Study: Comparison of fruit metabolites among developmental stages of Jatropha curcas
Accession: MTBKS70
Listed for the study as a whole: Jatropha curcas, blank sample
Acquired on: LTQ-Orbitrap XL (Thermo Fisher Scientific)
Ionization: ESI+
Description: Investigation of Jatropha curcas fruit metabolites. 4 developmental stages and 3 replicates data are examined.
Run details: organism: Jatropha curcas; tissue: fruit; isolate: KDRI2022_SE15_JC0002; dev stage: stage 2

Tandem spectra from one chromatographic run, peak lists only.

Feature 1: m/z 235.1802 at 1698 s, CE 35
S (> 50 %): 86.0257 | W (≤ 15 %): 87.0673 166.0758

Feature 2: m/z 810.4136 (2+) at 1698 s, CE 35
S (> 50 %): 736.6083 | M (15–50 %): 680.0298 737.4222 788.0659 801.7800 1164.3835 | W (≤ 15 %): 308.1947 456.1969 666.0466 667.0214 681.0384 722.4714 723.1517 727.9702 738.0735 789.0493 793.1790 794.1227 802.3829 994.4116 1065.4790 1066.5176 1165.5118 1166.6056 1221.4165 1222.5405 1223.6113

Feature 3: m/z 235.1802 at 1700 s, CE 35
S (> 50 %): 86.1147 | W (≤ 15 %): 87.0760 166.0860

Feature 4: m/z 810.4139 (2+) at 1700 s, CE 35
S (> 50 %): 680.1036 736.5847 | M (15–50 %): 666.1539 737.5109 788.0718 802.0142 1164.4366 | W (≤ 15 %): 308.2218 439.1288 456.3190 666.9244 681.0540 722.6249 723.6760 727.6698 728.6161 788.9229 793.2891 794.1904 801.4022 994.3566 995.3843 1065.4021 1066.4990 1165.4882 1166.5166 1221.4688 1222.5087 1223.6646

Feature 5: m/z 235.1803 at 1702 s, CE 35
S (> 50 %): 86.0669 | W (≤ 15 %): 87.0989 166.0842

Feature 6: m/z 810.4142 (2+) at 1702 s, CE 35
S (> 50 %): 736.5999 | M (15–50 %): 679.8061 680.5863 737.7022 802.0584 1164.4792 | W (≤ 15 %): 308.2630 439.0970 456.3054 666.0711 667.0361 722.4867 723.2495 727.9662 787.9111 788.6419 793.1119 794.0508 801.3181 994.4826 995.3826 1065.3936 1066.4014 1165.4902 1166.4434 1221.4648 1222.5444 1223.5192

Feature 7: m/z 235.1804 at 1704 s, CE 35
S (> 50 %): 86.0340 | W (≤ 15 %): 87.1606 166.1716

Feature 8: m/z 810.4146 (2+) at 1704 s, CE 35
S (> 50 %): 736.6290 | M (15–50 %): 680.0644 737.4975 802.0263 1164.4761 | W (≤ 15 %): 308.2357 439.1885 456.2466 666.1209 681.0479 722.5816 723.4322 727.9528 738.1746 787.8981 788.5867 793.6688 794.6127 801.3367 994.4021 1065.4348 1066.3809 1067.4441 1165.4458 1166.4869 1221.5674 1222.4407 1223.4803

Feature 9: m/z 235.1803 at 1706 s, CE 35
S (> 50 %): 86.0305 | W (≤ 15 %): 87.1437 166.0657

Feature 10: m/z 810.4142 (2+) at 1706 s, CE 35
S (> 50 %): 680.0917 736.5530 | M (15–50 %): 737.5791 788.0649 801.7769 1164.5396 | W (≤ 15 %): 308.1205 538.3588 666.1213 667.1332 681.1418 722.6879 723.6477 728.1573 788.9885 793.1804 794.0744 802.6212 994.4063 995.4504 1065.4486 1066.5134 1165.5039 1166.5194 1221.4584 1222.5271

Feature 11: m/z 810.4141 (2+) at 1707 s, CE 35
S (> 50 %): 736.5636 | M (15–50 %): 679.7651 680.4069 737.5548 788.0672 1164.4856 | W (≤ 15 %): 308.2337 538.2516 666.0703 666.9913 681.0959 722.5426 723.4767 727.7517 728.5644 789.0200 793.1600 794.0788 801.7394 802.5656 994.3317 995.3395 1065.4939 1066.5270 1165.5190 1166.4827 1221.5298 1222.5579 1223.4749

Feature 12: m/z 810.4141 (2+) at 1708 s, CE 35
S (> 50 %): 736.6262 | M (15–50 %): 679.8135 680.5174 801.8268 1164.4399 | W (≤ 15 %): 308.2332 456.2274 665.7903 666.6107 681.5186 722.3723 723.0690 727.7300 737.4807 738.0836 788.0792 788.9026 793.1210 793.9886 802.4661 994.4269 1065.4653 1066.4658 1165.5519 1166.5142 1221.4155 1222.4427

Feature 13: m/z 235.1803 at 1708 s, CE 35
S (> 50 %): 86.0749 | W (≤ 15 %): 87.0893 166.0303

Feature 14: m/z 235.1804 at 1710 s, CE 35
S (> 50 %): 86.0366 | W (≤ 15 %): 87.1627 166.1563

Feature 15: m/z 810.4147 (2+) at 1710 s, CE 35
S (> 50 %): 680.0667 736.5961 | M (15–50 %): 737.5383 802.2521 1164.4875 | W (≤ 15 %): 308.2415 456.1711 666.0941 667.1226 681.0764 722.6579 723.5585 788.0629 788.9631 793.2820 794.1229 801.5446 994.3690 995.4748 1065.4814 1066.4775 1165.5332 1166.5093 1221.5079 1222.4926

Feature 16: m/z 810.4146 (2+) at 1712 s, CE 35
S (> 50 %): 680.5858 736.3606 737.1271 | M (15–50 %): 666.0508 679.7761 722.6277 788.6014 801.8196 1164.5061 1165.4471 | W (≤ 15 %): 308.1155 439.2442 456.1716 538.2583 626.1699 667.0151 671.3536 681.7043 723.5711 727.4880 728.2089 780.2333 787.9063 789.5710 792.6070 793.4727 794.3012 802.6148 994.4737 995.4387 1065.3850 1066.4452 1166.4764 1221.4982 1222.4788 1223.5544

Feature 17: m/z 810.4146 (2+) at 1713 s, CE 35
S (> 50 %): 680.0323 736.5751 | M (15–50 %): 722.6533 737.5182 1164.4746 | W (≤ 15 %): 308.3006 439.2976 538.3149 666.1312 667.0768 671.1353 681.0048 723.5253 727.6684 728.4600 780.1247 787.8901 788.5607 793.0760 793.8885 801.7810 994.3953 995.4083 1065.3942 1066.4216 1165.5400 1166.5515 1221.4644 1222.5547

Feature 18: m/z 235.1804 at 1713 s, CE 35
S (> 50 %): 86.0642 | W (≤ 15 %): 87.1427 166.1060

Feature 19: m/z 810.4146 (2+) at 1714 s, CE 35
S (> 50 %): 736.5686 | M (15–50 %): 680.0699 737.4140 801.7655 1164.5189 | W (≤ 15 %): 308.2153 666.0931 681.1232 722.7227 723.7852 727.5505 728.3917 738.0566 788.0800 789.0937 793.1326 794.2282 802.4915 994.4163 995.4581 1065.4141 1066.5088 1165.5332 1166.4664 1221.5093 1222.4707 1223.4321

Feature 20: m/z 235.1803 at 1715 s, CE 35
S (> 50 %): 86.0224 | W (≤ 15 %): 166.1057

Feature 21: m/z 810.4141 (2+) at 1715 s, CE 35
S (> 50 %): 736.3776 737.0555 | M (15–50 %): 665.8849 679.8586 680.5323 722.5859 788.5081 802.0442 1164.4233 1165.5488 | W (≤ 15 %): 308.2768 439.1043 456.2632 538.2743 555.1385 666.6423 671.3358 681.3932 723.4908 727.9530 738.1058 787.8384 789.5659 793.1066 794.0803 801.3445 994.3358 995.3826 1065.4775 1066.4507 1136.5925 1166.5566 1221.4851 1222.4912 1223.5095 1358.7113

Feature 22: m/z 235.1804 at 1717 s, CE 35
S (> 50 %): 86.0436 | W (≤ 15 %): 87.1309 166.1516

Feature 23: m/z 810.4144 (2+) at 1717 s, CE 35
S (> 50 %): 736.6021 | M (15–50 %): 680.0760 737.6184 801.8219 1164.4473 | W (≤ 15 %): 308.1972 456.2869 666.0754 667.1209 681.0695 722.6973 723.5097 727.6049 728.4904 787.8452 788.5921 793.2188 794.1837 802.5325 994.4636 1065.4312 1066.4607 1165.4888 1166.5160 1221.4825 1222.5286

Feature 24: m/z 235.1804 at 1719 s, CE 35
S (> 50 %): 86.0253 | W (≤ 15 %): 87.0453 166.0701

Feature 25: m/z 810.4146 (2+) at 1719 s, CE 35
S (> 50 %): 736.6135 | M (15–50 %): 679.7529 680.5128 737.5848 801.8033 1164.4901 | W (≤ 15 %): 308.2342 456.2004 665.7719 666.5003 681.4943 722.6520 723.7028 727.6871 787.7711 788.5522 793.1682 794.0286 802.5485 994.4673 995.3967 1065.3999 1066.4954 1165.4768 1166.4924 1221.4756 1222.5603 1223.6396

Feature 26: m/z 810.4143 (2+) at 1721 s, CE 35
S (> 50 %): 680.0750 736.5950 | M (15–50 %): 722.6310 737.4878 788.0914 801.7786 1164.4331 | W (≤ 15 %): 308.1472 439.1624 456.1779 665.8665 666.4843 680.9457 681.7243 723.6262 727.9874 789.0906 793.1530 794.1377 802.5717 994.3953 995.5008 1065.4457 1066.4532 1165.6040 1166.5781 1221.5709 1222.5144

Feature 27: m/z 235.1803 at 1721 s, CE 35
S (> 50 %): 86.0691 | W (≤ 15 %): 87.0913 166.1024

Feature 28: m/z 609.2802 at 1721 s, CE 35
S (> 50 %): 397.2088 398.2057 448.2440 449.2267 | M (15–50 %): 578.3227 | W (≤ 15 %): 174.1458 195.0897 196.0872 236.1894 237.2849 337.2565 338.2270 354.1460 365.2380 366.2014 368.2518 369.2482 414.3019 435.4564 436.3568 437.3199 577.4153 592.3401 593.3049

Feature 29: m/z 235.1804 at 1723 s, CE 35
S (> 50 %): 86.0093 | W (≤ 15 %): 87.0808 166.1105

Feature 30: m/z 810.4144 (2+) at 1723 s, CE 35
S (> 50 %): 680.5804 736.3549 737.0627 | M (15–50 %): 666.0583 679.7871 723.1149 788.1202 802.0399 1164.4493 1165.5938 | W (≤ 15 %): 308.2243 456.3275 538.3088 555.2792 666.9435 667.6135 722.3981 727.6320 728.3619 737.9255 738.6248 789.1660 793.2039 794.0300 801.4194 994.3557 995.4534 1065.4819 1066.4735 1067.5815 1136.5593 1166.5704 1221.4945 1222.6792 1223.5675 1358.5770

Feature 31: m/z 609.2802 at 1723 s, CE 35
S (> 50 %): 397.2130 398.2206 448.1686 449.2375 | M (15–50 %): 195.0946 366.2473 578.3662 | W (≤ 15 %): 174.1277 196.0902 224.1510 225.1311 236.1364 237.2506 365.2287 368.2297 369.2180 413.1342 435.3560 436.3214 437.1960 577.4617 592.2496 593.3428

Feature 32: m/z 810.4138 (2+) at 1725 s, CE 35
S (> 50 %): 736.6147 | M (15–50 %): 679.7999 680.5994 737.6100 801.7443 1164.4415 | W (≤ 15 %): 308.1830 456.1794 665.9736 667.0696 722.4606 723.2268 727.7007 728.4030 787.8278 788.7622 793.2457 794.1239 802.4836 994.3769 1065.4221 1066.4429 1165.5134 1166.5488 1221.4639 1222.4751

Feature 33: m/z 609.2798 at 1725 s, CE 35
S (> 50 %): 397.2598 398.2422 448.2126 449.1955 | M (15–50 %): 195.0715 578.3063 | W (≤ 15 %): 174.0928 196.1347 224.1872 236.1471 237.1906 365.2139 366.1965 368.1641 369.1729 435.2023 436.2605 437.3090 577.6376 591.7354 592.4237 593.2199

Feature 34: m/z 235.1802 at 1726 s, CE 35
S (> 50 %): 86.0442 | W (≤ 15 %): 87.0594 166.0760

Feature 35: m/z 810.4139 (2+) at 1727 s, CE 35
S (> 50 %): 736.5881 | M (15–50 %): 679.8652 680.5331 737.5430 801.8353 1164.4293 | W (≤ 15 %): 308.1571 456.2487 538.4470 665.8316 666.5611 681.4615 722.6312 723.4539 727.6957 780.3131 787.8404 788.5563 793.2115 794.1592 802.5281 994.3937 995.3940 1065.4136 1066.4648 1067.3369 1165.4495 1166.4515 1221.5178 1222.6096

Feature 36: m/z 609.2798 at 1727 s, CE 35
S (> 50 %): 397.2596 398.2176 448.3373 449.2556 | M (15–50 %): 195.0873 578.2859 | W (≤ 15 %): 174.0646 192.1941 196.1351 236.1955 237.1482 337.3043 365.2463 366.2708 368.1705 369.2274 399.2238 414.3883 435.1376 436.3223 437.2419 577.2726 592.3836 593.2653

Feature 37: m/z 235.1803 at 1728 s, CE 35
S (> 50 %): 86.0252 | W (≤ 15 %): 87.0616 166.1688

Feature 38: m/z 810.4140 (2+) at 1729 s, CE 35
S (> 50 %): 736.6076 | M (15–50 %): 680.1198 737.6520 801.7609 1164.4683 | W (≤ 15 %): 308.1551 456.2286 666.1346 667.1415 681.1493 722.7141 723.6425 727.7011 787.8467 788.6057 793.5580 802.5295 994.4016 1065.5315 1066.5350 1165.5477 1166.5269 1221.5151 1222.5470

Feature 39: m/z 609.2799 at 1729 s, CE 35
S (> 50 %): 397.2316 398.2738 448.2219 449.2789 | M (15–50 %): 195.0549 435.9897 578.2906 | W (≤ 15 %): 196.1734 224.1550 236.1437 237.1301 336.2765 348.2084 365.2639 366.3102 368.2466 369.2989 380.1713 404.1500 413.2442 434.2371 437.2158 561.3077 577.3951 592.3583 593.3964

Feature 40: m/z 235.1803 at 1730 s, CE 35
S (> 50 %): 86.0686 | W (≤ 15 %): 87.0779 166.1248
